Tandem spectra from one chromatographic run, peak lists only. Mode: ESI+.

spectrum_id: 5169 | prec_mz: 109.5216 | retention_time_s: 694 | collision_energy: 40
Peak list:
pic 71.940 / 23
pic 72.937 / 39
pic 74.998 / 82
pic 77.999 / 45
pic 84.003 / 45
pic 86.006 / 40
pic 87.004 / 999
pic 90.947 / 40
pic 96.009 / 250
pic 98.013 / 24
END

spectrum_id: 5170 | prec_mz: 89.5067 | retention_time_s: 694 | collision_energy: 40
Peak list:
pic 55.055 / 155
pic 56.965 / 280
pic 72.044 / 619
pic 72.081 / 999
END

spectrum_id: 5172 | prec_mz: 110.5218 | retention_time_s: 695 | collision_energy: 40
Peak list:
pic 56.965 / 29
pic 72.937 / 90
pic 74.997 / 30
pic 84.003 / 49
pic 87.004 / 999
pic 88.004 / 477
pic 96.009 / 271
pic 97.010 / 651
pic 106.015 / 137
pic 108.959 / 34
END

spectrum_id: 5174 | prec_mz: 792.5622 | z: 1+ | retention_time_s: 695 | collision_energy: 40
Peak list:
pic 57.070 / 999
pic 59.050 / 772
pic 89.060 / 830
pic 118.896 / 368
pic 153.050 / 509
pic 371.063 / 586
pic 500.315 / 474
END

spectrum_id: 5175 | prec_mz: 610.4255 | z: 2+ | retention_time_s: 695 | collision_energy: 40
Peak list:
pic 89.060 / 999
pic 89.260 / 168
pic 92.076 / 413
pic 153.615 / 179
pic 181.258 / 158
pic 219.029 / 176
pic 221.435 / 180
pic 234.057 / 184
pic 261.623 / 159
pic 351.245 / 201
pic 901.983 / 208
pic 1007.381 / 188
pic 1220.931 / 240
END

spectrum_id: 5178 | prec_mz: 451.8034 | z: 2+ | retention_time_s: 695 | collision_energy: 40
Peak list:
pic 129.878 / 868
pic 135.601 / 951
pic 169.072 / 941
pic 393.956 / 999
END

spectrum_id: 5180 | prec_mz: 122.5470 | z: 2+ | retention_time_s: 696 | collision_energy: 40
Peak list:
pic 56.965 / 796
pic 58.505 / 88
pic 67.510 / 363
pic 70.013 / 74
pic 76.515 / 365
pic 79.018 / 779
pic 79.520 / 31
pic 85.520 / 54
pic 88.023 / 999
pic 88.525 / 44
pic 90.526 / 57
pic 97.028 / 83
pic 99.531 / 64
END

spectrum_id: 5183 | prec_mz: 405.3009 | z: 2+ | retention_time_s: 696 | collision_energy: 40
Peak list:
pic 57.070 / 294
pic 59.049 / 953
pic 77.995 / 171
pic 85.032 / 132
pic 89.059 / 999
pic 101.096 / 129
pic 103.393 / 129
pic 103.715 / 132
pic 129.743 / 150
pic 130.223 / 137
pic 138.255 / 130
pic 144.615 / 137
pic 185.475 / 130
pic 208.136 / 139
pic 414.938 / 150
pic 446.402 / 147
pic 541.366 / 176
END

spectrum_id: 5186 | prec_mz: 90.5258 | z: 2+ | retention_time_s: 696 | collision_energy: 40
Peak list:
pic 56.165 / 823
pic 57.936 / 893
pic 59.462 / 946
pic 60.378 / 925
pic 65.339 / 774
pic 76.515 / 920
pic 92.035 / 999
pic 106.464 / 790
pic 145.939 / 881
END

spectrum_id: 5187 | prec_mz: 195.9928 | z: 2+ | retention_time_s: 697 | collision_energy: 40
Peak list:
pic 51.941 / 175
pic 61.687 / 160
pic 72.937 / 389
pic 84.960 / 220
pic 85.946 / 238
pic 90.948 / 297
pic 102.948 / 255
pic 113.964 / 999
pic 118.506 / 183
pic 131.951 / 197
pic 131.974 / 448
pic 149.962 / 361
pic 155.974 / 256
pic 167.972 / 285
pic 174.948 / 197
pic 203.891 / 198
END

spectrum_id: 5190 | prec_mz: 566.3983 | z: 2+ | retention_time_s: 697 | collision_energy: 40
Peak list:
pic 87.044 / 125
pic 89.060 / 999
pic 104.241 / 84
pic 110.957 / 96
pic 133.086 / 427
pic 198.922 / 100
pic 208.815 / 102
pic 212.338 / 105
pic 925.757 / 105
END

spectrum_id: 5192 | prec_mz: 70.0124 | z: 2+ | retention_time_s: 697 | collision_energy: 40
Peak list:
pic 58.795 / 999
pic 72.752 / 992
END

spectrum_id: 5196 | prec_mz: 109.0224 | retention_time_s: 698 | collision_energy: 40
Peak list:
pic 71.940 / 53
pic 72.937 / 62
pic 74.998 / 112
pic 77.999 / 61
pic 84.003 / 64
pic 86.006 / 95
pic 87.004 / 999
pic 90.948 / 36
pic 96.009 / 231
END

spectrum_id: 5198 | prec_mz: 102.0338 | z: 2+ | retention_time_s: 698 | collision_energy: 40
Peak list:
pic 56.965 / 757
pic 58.505 / 87
pic 59.061 / 234
pic 60.045 / 999
pic 61.040 / 164
pic 61.048 / 32
pic 67.510 / 308
pic 70.013 / 32
pic 76.515 / 428
pic 79.018 / 225
pic 85.520 / 44
pic 88.023 / 277
pic 92.077 / 26
pic 97.029 / 30
pic 98.264 / 21
END

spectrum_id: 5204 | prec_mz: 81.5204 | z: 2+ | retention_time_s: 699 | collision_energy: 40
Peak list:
pic 54.034 / 999
pic 54.853 / 173
pic 56.965 / 332
pic 68.836 / 161
pic 139.130 / 168
pic 151.200 / 171
END

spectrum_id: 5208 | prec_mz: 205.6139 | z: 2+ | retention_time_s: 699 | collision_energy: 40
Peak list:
pic 50.436 / 218
pic 56.965 / 297
pic 78.005 / 204
pic 81.612 / 233
pic 121.441 / 223
pic 121.870 / 220
pic 147.093 / 227
pic 185.101 / 999
pic 194.107 / 529
pic 313.712 / 246
END

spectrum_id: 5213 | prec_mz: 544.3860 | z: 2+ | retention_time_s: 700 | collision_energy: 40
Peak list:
pic 85.073 / 82
pic 85.576 / 76
pic 86.097 / 106
pic 87.045 / 136
pic 89.060 / 999
pic 92.082 / 90
pic 92.397 / 84
pic 103.076 / 117
pic 118.721 / 80
pic 125.000 / 191
pic 133.086 / 180
pic 168.467 / 83
pic 184.073 / 762
pic 193.658 / 102
pic 239.415 / 93
pic 354.716 / 96
pic 766.841 / 97
pic 1009.429 / 102
END

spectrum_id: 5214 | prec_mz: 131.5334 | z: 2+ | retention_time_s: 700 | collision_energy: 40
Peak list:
pic 76.515 / 50
pic 85.520 / 44
pic 87.004 / 115
pic 88.004 / 577
pic 89.002 / 152
pic 97.010 / 999
pic 97.511 / 46
pic 98.007 / 279
pic 99.512 / 229
pic 100.510 / 62
pic 106.015 / 127
pic 108.517 / 112
pic 115.964 / 187
pic 116.972 / 86
pic 117.960 / 51
pic 133.974 / 161
pic 135.970 / 42
pic 138.980 / 37
END

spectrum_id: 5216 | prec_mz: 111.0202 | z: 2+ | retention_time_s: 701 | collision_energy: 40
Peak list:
pic 75.647 / 47
pic 76.515 / 163
pic 87.004 / 706
pic 87.505 / 65
pic 88.004 / 999
pic 88.503 / 82
pic 89.002 / 88
pic 96.010 / 178
pic 97.009 / 939
pic 97.511 / 66
pic 98.007 / 227
pic 99.513 / 64
pic 106.015 / 148
pic 113.964 / 259
pic 115.964 / 307
pic 116.972 / 164
pic 131.974 / 139
pic 133.975 / 49
END

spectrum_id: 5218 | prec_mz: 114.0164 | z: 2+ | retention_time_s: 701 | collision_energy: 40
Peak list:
pic 59.521 / 98
pic 62.024 / 26
pic 68.527 / 64
pic 71.029 / 999
pic 71.530 / 41
pic 74.060 / 35
pic 80.034 / 395
pic 80.535 / 33
pic 82.537 / 136
pic 90.001 / 24
pic 91.001 / 47
pic 91.542 / 39
pic 99.006 / 41
pic 100.024 / 29
pic 118.034 / 21
pic 121.966 / 29
END

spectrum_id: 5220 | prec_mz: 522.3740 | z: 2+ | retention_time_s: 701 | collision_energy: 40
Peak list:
pic 73.029 / 80
pic 78.991 / 55
pic 87.044 / 88
pic 89.060 / 999
pic 92.276 / 58
pic 96.123 / 58
pic 101.096 / 69
pic 116.110 / 62
pic 124.999 / 63
pic 133.086 / 234
pic 133.779 / 55
pic 159.138 / 63
pic 177.112 / 79
pic 184.074 / 110
pic 194.658 / 57
pic 303.292 / 69
END

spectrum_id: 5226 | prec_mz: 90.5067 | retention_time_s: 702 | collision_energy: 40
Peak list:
pic 56.965 / 999
pic 63.085 / 614
pic 66.899 / 552
pic 84.984 / 619
END

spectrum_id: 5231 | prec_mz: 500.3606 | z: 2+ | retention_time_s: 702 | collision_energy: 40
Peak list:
pic 73.028 / 43
pic 88.723 / 38
pic 89.060 / 999
pic 89.181 / 39
pic 101.096 / 212
pic 103.076 / 75
pic 133.086 / 94
pic 137.064 / 39
pic 145.122 / 91
pic 145.744 / 42
pic 146.647 / 41
pic 147.101 / 151
pic 184.247 / 45
pic 191.128 / 48
pic 203.165 / 65
pic 480.720 / 41
END

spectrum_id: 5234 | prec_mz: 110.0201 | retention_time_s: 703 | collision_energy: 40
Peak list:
pic 71.940 / 26
pic 72.937 / 80
pic 74.998 / 87
pic 77.999 / 24
pic 84.003 / 60
pic 86.006 / 26
pic 87.004 / 999
pic 88.004 / 173
pic 90.948 / 36
pic 96.009 / 322
pic 97.009 / 303
pic 106.015 / 31
END

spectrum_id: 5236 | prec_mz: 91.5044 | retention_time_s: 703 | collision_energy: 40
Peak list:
pic 62.426 / 999
pic 63.920 / 999
END

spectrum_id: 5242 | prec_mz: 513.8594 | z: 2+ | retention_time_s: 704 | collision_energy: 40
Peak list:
pic 78.144 / 155
pic 89.060 / 999
pic 123.585 / 160
pic 133.086 / 189
pic 324.646 / 178
pic 586.379 / 212
pic 797.478 / 217
END

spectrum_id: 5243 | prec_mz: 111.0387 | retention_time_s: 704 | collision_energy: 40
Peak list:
pic 76.904 / 57
pic 77.012 / 61
pic 87.004 / 788
pic 88.004 / 686
pic 89.002 / 48
pic 96.009 / 259
pic 97.010 / 999
pic 98.007 / 345
pic 106.015 / 113
END

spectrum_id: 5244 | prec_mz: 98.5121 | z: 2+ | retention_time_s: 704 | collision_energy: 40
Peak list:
pic 56.050 / 329
pic 56.965 / 158
pic 57.045 / 999
pic 57.053 / 406
pic 67.295 / 81
pic 72.045 / 283
pic 80.785 / 83
pic 91.614 / 65
END

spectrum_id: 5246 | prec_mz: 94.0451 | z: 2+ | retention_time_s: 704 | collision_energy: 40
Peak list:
pic 50.516 / 26
pic 59.521 / 206
pic 62.024 / 32
pic 68.527 / 140
pic 71.029 / 999
pic 71.530 / 159
pic 72.028 / 61
pic 80.034 / 651
pic 80.535 / 87
pic 81.033 / 46
pic 82.537 / 118
pic 91.542 / 23
pic 100.024 / 51
pic 118.035 / 32
END

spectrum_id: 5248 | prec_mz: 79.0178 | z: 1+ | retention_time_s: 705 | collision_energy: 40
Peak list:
pic 51.185 / 175
pic 52.019 / 999
pic 52.035 / 153
pic 60.045 / 355
pic 63.406 / 183
END

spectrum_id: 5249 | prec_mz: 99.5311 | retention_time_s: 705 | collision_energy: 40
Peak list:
pic 54.989 / 481
pic 55.018 / 749
pic 57.045 / 486
pic 58.029 / 727
pic 65.955 / 526
pic 72.044 / 580
pic 83.013 / 999
pic 83.085 / 656
END

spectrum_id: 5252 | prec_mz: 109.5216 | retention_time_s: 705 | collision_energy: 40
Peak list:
pic 71.940 / 33
pic 72.937 / 50
pic 74.998 / 90
pic 77.999 / 35
pic 84.003 / 40
pic 86.007 / 55
pic 87.004 / 999
pic 90.948 / 41
pic 96.009 / 273
END

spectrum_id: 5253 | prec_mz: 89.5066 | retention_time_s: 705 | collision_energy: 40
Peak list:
pic 55.054 / 180
pic 56.965 / 346
pic 72.044 / 579
pic 72.081 / 999
END

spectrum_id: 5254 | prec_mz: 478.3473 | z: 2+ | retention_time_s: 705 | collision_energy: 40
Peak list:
pic 66.394 / 45
pic 87.044 / 115
pic 89.060 / 999
pic 101.096 / 131
pic 103.076 / 90
pic 113.140 / 48
pic 120.370 / 53
pic 122.297 / 52
pic 133.086 / 323
pic 145.122 / 63
pic 191.127 / 66
END

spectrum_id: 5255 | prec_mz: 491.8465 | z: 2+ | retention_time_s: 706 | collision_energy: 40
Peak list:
pic 69.884 / 183
pic 72.880 / 178
pic 73.566 / 212
pic 82.970 / 203
pic 89.060 / 999
pic 91.388 / 207
pic 101.397 / 190
pic 144.157 / 208
pic 152.100 / 192
pic 177.112 / 328
pic 335.755 / 226
END

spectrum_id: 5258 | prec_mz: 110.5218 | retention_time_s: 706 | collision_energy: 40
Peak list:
pic 56.965 / 24
pic 57.935 / 29
pic 72.937 / 36
pic 74.998 / 54
pic 77.999 / 34
pic 84.003 / 40
pic 87.004 / 999
pic 88.004 / 431
pic 96.009 / 219
pic 97.009 / 536
pic 106.015 / 45
END

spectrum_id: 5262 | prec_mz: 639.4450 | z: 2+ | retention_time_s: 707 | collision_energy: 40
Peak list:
pic 89.060 / 999
pic 110.225 / 124
pic 133.086 / 186
pic 173.192 / 127
pic 177.112 / 136
pic 242.574 / 124
pic 253.990 / 118
pic 299.736 / 109
pic 331.208 / 106
pic 351.131 / 129
pic 680.002 / 121
pic 688.474 / 107
pic 1180.963 / 140
END

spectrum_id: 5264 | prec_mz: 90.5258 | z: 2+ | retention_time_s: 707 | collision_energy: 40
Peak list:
pic 56.965 / 999
pic 57.603 / 697
pic 60.588 / 630
pic 76.709 / 817
pic 95.662 / 699
pic 135.449 / 757
pic 175.614 / 807
END

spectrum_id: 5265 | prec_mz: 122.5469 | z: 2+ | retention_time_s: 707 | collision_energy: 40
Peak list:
pic 56.965 / 822
pic 58.505 / 107
pic 67.510 / 422
pic 70.013 / 93
pic 76.515 / 370
pic 79.018 / 967
pic 79.520 / 36
pic 85.520 / 49
pic 88.023 / 999
pic 88.525 / 39
pic 90.526 / 76
pic 97.028 / 80
pic 99.531 / 73
END

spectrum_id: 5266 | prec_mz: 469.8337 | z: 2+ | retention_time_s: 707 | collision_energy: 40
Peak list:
pic 89.060 / 999
pic 101.399 / 129
pic 105.146 / 144
pic 112.611 / 118
pic 119.738 / 135
pic 173.185 / 140
pic 425.802 / 145
pic 479.707 / 161
END

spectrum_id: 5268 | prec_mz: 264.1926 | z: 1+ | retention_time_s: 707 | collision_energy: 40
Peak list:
pic 50.345 / 630
pic 65.494 / 689
pic 69.950 / 664
pic 83.969 / 686
pic 127.563 / 687
pic 222.536 / 642
pic 264.195 / 999
END

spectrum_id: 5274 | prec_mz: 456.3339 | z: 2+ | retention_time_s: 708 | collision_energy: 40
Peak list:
pic 64.049 / 49
pic 73.028 / 78
pic 85.065 / 49
pic 87.044 / 77
pic 89.059 / 999
pic 101.096 / 128
pic 133.086 / 131
pic 138.153 / 58
pic 146.532 / 49
pic 158.462 / 49
pic 159.137 / 57
pic 177.112 / 54
pic 256.830 / 53
pic 272.313 / 57
pic 275.675 / 51
pic 288.645 / 52
pic 730.064 / 68
pic 779.611 / 60
END

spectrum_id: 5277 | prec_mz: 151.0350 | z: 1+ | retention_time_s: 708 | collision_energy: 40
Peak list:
pic 87.004 / 81
pic 88.004 / 836
pic 91.054 / 21
pic 92.076 / 56
pic 95.049 / 41
pic 97.009 / 999
pic 100.025 / 28
pic 105.004 / 59
pic 106.015 / 182
pic 111.020 / 32
pic 115.964 / 266
pic 116.972 / 102
pic 118.035 / 33
pic 128.019 / 32
pic 133.974 / 203
pic 138.980 / 29
END

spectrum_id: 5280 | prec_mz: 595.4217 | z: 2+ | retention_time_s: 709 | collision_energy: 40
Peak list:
pic 87.044 / 246
pic 89.060 / 999
pic 93.989 / 57
pic 101.096 / 112
pic 103.075 / 95
pic 116.031 / 65
pic 123.436 / 61
pic 133.086 / 256
pic 177.112 / 126
pic 201.620 / 62
pic 294.380 / 60
pic 367.353 / 67
pic 381.248 / 73
pic 427.801 / 77
pic 449.910 / 75
pic 712.280 / 75
pic 907.751 / 76
END

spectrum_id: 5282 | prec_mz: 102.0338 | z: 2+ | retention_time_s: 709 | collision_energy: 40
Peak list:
pic 56.965 / 676
pic 58.505 / 32
pic 59.061 / 186
pic 60.045 / 999
pic 61.040 / 119
pic 61.048 / 55
pic 67.510 / 316
pic 76.515 / 267
pic 79.018 / 175
pic 85.521 / 21
pic 88.023 / 296
pic 97.029 / 30
END

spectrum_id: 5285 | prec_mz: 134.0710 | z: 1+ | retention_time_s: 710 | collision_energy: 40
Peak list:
pic 71.029 / 30
pic 84.900 / 22
pic 89.002 / 103
pic 90.001 / 711
pic 91.001 / 165
pic 98.007 / 292
pic 99.006 / 999
pic 100.006 / 363
pic 107.012 / 26
pic 108.011 / 146
pic 117.960 / 62
pic 118.968 / 30
pic 119.957 / 294
pic 120.965 / 60
pic 121.957 / 93
pic 121.966 / 45
pic 122.965 / 34
pic 134.071 / 359
END

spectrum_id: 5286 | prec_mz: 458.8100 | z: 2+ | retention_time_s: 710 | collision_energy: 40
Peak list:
pic 77.706 / 620
pic 77.839 / 672
pic 85.839 / 646
pic 89.060 / 999
pic 95.273 / 562
pic 96.954 / 737
pic 113.828 / 633
pic 138.146 / 724
pic 187.870 / 839
pic 219.670 / 668
pic 225.348 / 656
pic 241.029 / 748
pic 347.008 / 864
pic 374.703 / 869
pic 382.472 / 675
pic 677.920 / 955
END

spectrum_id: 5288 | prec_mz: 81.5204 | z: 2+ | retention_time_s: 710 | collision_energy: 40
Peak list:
pic 54.034 / 999
pic 54.606 / 204
pic 56.965 / 307
pic 73.591 / 168
pic 95.603 / 188
END

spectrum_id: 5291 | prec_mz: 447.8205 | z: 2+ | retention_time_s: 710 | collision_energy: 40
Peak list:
pic 89.060 / 999
pic 92.075 / 221
pic 133.086 / 198
pic 138.362 / 173
END

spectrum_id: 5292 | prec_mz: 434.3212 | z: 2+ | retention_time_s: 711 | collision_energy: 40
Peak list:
pic 73.029 / 61
pic 75.026 / 55
pic 77.042 / 198
pic 83.085 / 77
pic 87.044 / 81
pic 89.060 / 999
pic 91.057 / 111
pic 93.036 / 74
pic 101.096 / 115
pic 103.075 / 63
pic 133.086 / 83
pic 145.123 / 59
pic 147.102 / 55
pic 189.987 / 56
pic 265.066 / 52
pic 340.015 / 53
pic 411.212 / 51
pic 448.371 / 53
END

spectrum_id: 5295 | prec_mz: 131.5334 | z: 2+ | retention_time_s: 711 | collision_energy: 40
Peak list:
pic 76.515 / 45
pic 87.004 / 112
pic 88.004 / 648
pic 89.002 / 142
pic 97.010 / 999
pic 97.512 / 44
pic 98.007 / 251
pic 99.512 / 221
pic 100.510 / 53
pic 106.015 / 129
pic 108.517 / 101
pic 109.515 / 32
pic 115.964 / 192
pic 116.972 / 93
pic 117.959 / 46
pic 133.974 / 165
pic 135.970 / 35
pic 138.980 / 33
END

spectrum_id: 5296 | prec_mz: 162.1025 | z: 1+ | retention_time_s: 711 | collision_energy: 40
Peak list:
pic 53.177 / 397
pic 53.843 / 390
pic 92.075 / 676
pic 100.707 / 369
pic 116.966 / 654
pic 162.103 / 999
END

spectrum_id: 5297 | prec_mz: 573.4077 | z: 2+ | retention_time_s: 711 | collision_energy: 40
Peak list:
pic 87.044 / 186
pic 89.060 / 999
pic 101.096 / 223
pic 103.075 / 81
pic 131.880 / 43
pic 133.086 / 261
pic 145.122 / 213
pic 147.101 / 61
pic 159.138 / 103
pic 175.133 / 47
pic 177.113 / 99
pic 177.747 / 60
pic 196.630 / 45
pic 203.165 / 61
pic 257.381 / 49
pic 518.925 / 49
END

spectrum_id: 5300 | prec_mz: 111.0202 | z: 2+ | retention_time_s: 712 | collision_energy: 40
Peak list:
pic 76.515 / 78
pic 85.520 / 59
pic 87.004 / 743
pic 87.506 / 70
pic 88.004 / 786
pic 89.002 / 42
pic 96.009 / 193
pic 97.009 / 999
pic 98.007 / 186
pic 98.513 / 58
pic 106.015 / 160
pic 113.964 / 243
pic 115.964 / 407
pic 116.973 / 51
pic 117.959 / 62
pic 131.974 / 167
pic 133.975 / 150
pic 217.905 / 39
END

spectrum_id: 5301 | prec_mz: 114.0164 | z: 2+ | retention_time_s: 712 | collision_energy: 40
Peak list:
pic 50.516 / 28
pic 59.521 / 81
pic 62.024 / 38
pic 68.527 / 53
pic 71.029 / 999
pic 71.530 / 54
pic 74.060 / 52
pic 80.034 / 432
pic 82.537 / 181
pic 90.001 / 28
pic 91.001 / 55
pic 91.543 / 49
pic 99.006 / 49
pic 100.006 / 36
pic 100.024 / 34
pic 118.035 / 26
END

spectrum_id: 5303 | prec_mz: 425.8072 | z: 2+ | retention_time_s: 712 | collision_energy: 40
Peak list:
pic 62.804 / 163
pic 74.594 / 220
pic 78.326 / 179
pic 79.390 / 208
pic 81.170 / 187
pic 86.097 / 211
pic 86.706 / 182
pic 89.060 / 999
pic 92.076 / 485
pic 145.122 / 222
pic 167.297 / 195
pic 220.912 / 215
pic 241.844 / 213
pic 535.868 / 196
pic 627.856 / 190
pic 787.863 / 197
pic 840.318 / 213
END

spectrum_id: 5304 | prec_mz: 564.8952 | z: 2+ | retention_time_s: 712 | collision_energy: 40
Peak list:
pic 89.060 / 999
pic 96.285 / 137
pic 119.091 / 140
pic 133.085 / 238
pic 230.157 / 141
pic 390.824 / 146
pic 669.573 / 180
pic 907.607 / 175
pic 1127.344 / 171
END

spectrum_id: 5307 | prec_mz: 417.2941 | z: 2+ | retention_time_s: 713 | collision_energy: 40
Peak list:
pic 59.050 / 999
pic 65.357 / 504
pic 69.705 / 446
pic 89.060 / 816
pic 89.288 / 473
pic 101.485 / 475
pic 130.955 / 490
pic 244.894 / 489
pic 326.782 / 516
END

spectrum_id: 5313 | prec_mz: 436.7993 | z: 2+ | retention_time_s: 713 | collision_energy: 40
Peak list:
pic 71.822 / 880
pic 141.394 / 999
pic 155.476 / 920
pic 181.986 / 929
END

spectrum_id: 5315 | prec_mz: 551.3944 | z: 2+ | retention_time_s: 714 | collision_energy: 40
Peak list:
pic 87.044 / 149
pic 87.080 / 43
pic 89.060 / 999
pic 90.063 / 48
pic 92.083 / 44
pic 101.096 / 153
pic 103.075 / 69
pic 133.086 / 240
pic 142.947 / 39
pic 145.123 / 81
pic 147.102 / 49
pic 159.138 / 69
pic 161.117 / 47
pic 177.113 / 56
pic 314.456 / 37
pic 428.787 / 40
pic 436.634 / 45
pic 983.874 / 44
END

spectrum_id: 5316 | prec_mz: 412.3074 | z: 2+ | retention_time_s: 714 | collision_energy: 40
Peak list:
pic 59.049 / 874
pic 86.096 / 137
pic 87.044 / 84
pic 88.591 / 88
pic 89.060 / 999
pic 101.096 / 101
pic 113.566 / 70
pic 137.244 / 69
pic 145.122 / 74
pic 151.612 / 68
pic 169.810 / 73
pic 188.509 / 63
pic 319.198 / 112
pic 337.203 / 152
pic 506.361 / 103
END

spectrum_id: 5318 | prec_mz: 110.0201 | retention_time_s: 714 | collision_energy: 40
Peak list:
pic 71.940 / 24
pic 72.937 / 69
pic 74.998 / 76
pic 77.999 / 31
pic 84.003 / 49
pic 87.004 / 999
pic 88.004 / 175
pic 90.948 / 21
pic 95.011 / 22
pic 96.009 / 307
pic 97.010 / 241
pic 106.015 / 29
END

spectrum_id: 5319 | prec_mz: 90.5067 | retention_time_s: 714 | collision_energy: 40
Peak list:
pic 52.580 / 681
pic 61.593 / 643
pic 61.839 / 792
pic 67.510 / 934
pic 76.515 / 999
pic 86.361 / 671
END

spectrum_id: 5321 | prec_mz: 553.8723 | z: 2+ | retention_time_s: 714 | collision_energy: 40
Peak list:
pic 89.060 / 999
pic 127.644 / 169
pic 160.946 / 152
pic 168.837 / 151
pic 347.036 / 175
pic 447.041 / 165
pic 533.336 / 179
pic 829.504 / 225
pic 976.565 / 184
END

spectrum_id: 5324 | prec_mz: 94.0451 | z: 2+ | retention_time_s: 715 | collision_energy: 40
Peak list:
pic 59.521 / 195
pic 62.024 / 33
pic 68.527 / 160
pic 71.029 / 999
pic 71.530 / 149
pic 72.028 / 57
pic 77.532 / 29
pic 80.034 / 558
pic 80.535 / 96
pic 81.033 / 40
pic 82.537 / 157
pic 89.040 / 27
pic 91.542 / 39
pic 100.024 / 53
pic 118.035 / 40
END

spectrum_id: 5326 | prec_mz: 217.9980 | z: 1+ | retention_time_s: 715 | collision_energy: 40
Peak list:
pic 53.167 / 170
pic 57.626 / 169
pic 82.748 / 202
pic 94.900 / 266
pic 110.736 / 179
pic 129.446 / 200
pic 153.936 / 999
pic 161.215 / 197
pic 165.964 / 168
pic 212.412 / 196
END

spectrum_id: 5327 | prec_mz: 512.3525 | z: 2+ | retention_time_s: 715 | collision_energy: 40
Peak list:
pic 87.044 / 137
pic 89.060 / 999
pic 133.085 / 270
pic 403.374 / 138
pic 417.176 / 121
pic 475.658 / 137
pic 676.212 / 130
END

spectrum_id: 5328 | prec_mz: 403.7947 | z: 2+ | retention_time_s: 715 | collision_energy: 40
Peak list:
pic 57.070 / 262
pic 59.049 / 999
pic 63.764 / 176
pic 66.582 / 154
pic 72.038 / 155
pic 79.694 / 160
pic 80.888 / 180
pic 85.972 / 160
pic 89.060 / 240
pic 98.055 / 170
pic 139.059 / 210
pic 150.008 / 167
pic 166.866 / 185
pic 208.792 / 218
pic 386.167 / 335
END

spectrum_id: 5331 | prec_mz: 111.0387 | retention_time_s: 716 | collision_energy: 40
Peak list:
pic 87.004 / 832
pic 88.004 / 664
pic 89.002 / 162
pic 95.972 / 44
pic 96.009 / 93
pic 97.010 / 999
pic 98.007 / 203
pic 106.015 / 52
pic 107.012 / 45
END

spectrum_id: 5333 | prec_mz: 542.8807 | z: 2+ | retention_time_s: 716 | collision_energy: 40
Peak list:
pic 85.427 / 135
pic 89.060 / 999
pic 91.207 / 145
pic 92.076 / 369
pic 94.525 / 166
pic 115.912 / 181
pic 120.448 / 153
pic 128.755 / 150
pic 133.085 / 308
pic 213.640 / 184
pic 244.227 / 170
pic 335.323 / 153
pic 552.643 / 164
pic 584.403 / 174
pic 679.547 / 199
END

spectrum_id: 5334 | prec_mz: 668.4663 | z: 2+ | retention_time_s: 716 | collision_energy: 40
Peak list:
pic 101.096 / 414
pic 124.067 / 353
pic 124.078 / 428
pic 133.086 / 999
pic 177.112 / 570
pic 191.127 / 477
pic 251.181 / 521
pic 297.194 / 395
pic 316.883 / 438
pic 707.217 / 543
pic 714.152 / 437
pic 772.932 / 523
pic 807.769 / 619
pic 1280.008 / 509
END

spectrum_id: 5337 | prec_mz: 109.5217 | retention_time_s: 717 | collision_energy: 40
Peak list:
pic 71.940 / 26
pic 72.937 / 54
pic 74.998 / 95
pic 77.999 / 29
pic 84.003 / 62
pic 86.006 / 44
pic 87.004 / 999
pic 90.947 / 36
pic 96.009 / 310
pic 98.013 / 22
END

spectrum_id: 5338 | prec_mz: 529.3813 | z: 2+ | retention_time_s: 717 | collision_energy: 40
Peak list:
pic 87.044 / 122
pic 87.081 / 31
pic 89.060 / 999
pic 101.096 / 166
pic 103.075 / 140
pic 131.108 / 37
pic 133.086 / 287
pic 145.122 / 162
pic 147.100 / 38
pic 159.138 / 58
pic 177.112 / 33
pic 179.813 / 29
pic 191.127 / 51
pic 203.165 / 47
pic 296.872 / 28
pic 833.221 / 32
pic 883.410 / 36
pic 946.514 / 33
END

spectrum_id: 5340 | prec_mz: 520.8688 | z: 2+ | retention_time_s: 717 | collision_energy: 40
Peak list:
pic 86.096 / 92
pic 87.044 / 90
pic 87.255 / 86
pic 89.060 / 999
pic 101.096 / 85
pic 103.075 / 216
pic 133.086 / 100
pic 137.678 / 84
pic 140.086 / 89
pic 143.523 / 87
pic 184.073 / 460
pic 192.989 / 86
pic 197.834 / 85
pic 237.354 / 113
pic 245.138 / 84
pic 412.123 / 91
pic 500.808 / 107
pic 856.558 / 92
END

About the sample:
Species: Canis lupus familiaris
Mass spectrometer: Thermo Q Exactive Orbitrap
Material: serum
Sample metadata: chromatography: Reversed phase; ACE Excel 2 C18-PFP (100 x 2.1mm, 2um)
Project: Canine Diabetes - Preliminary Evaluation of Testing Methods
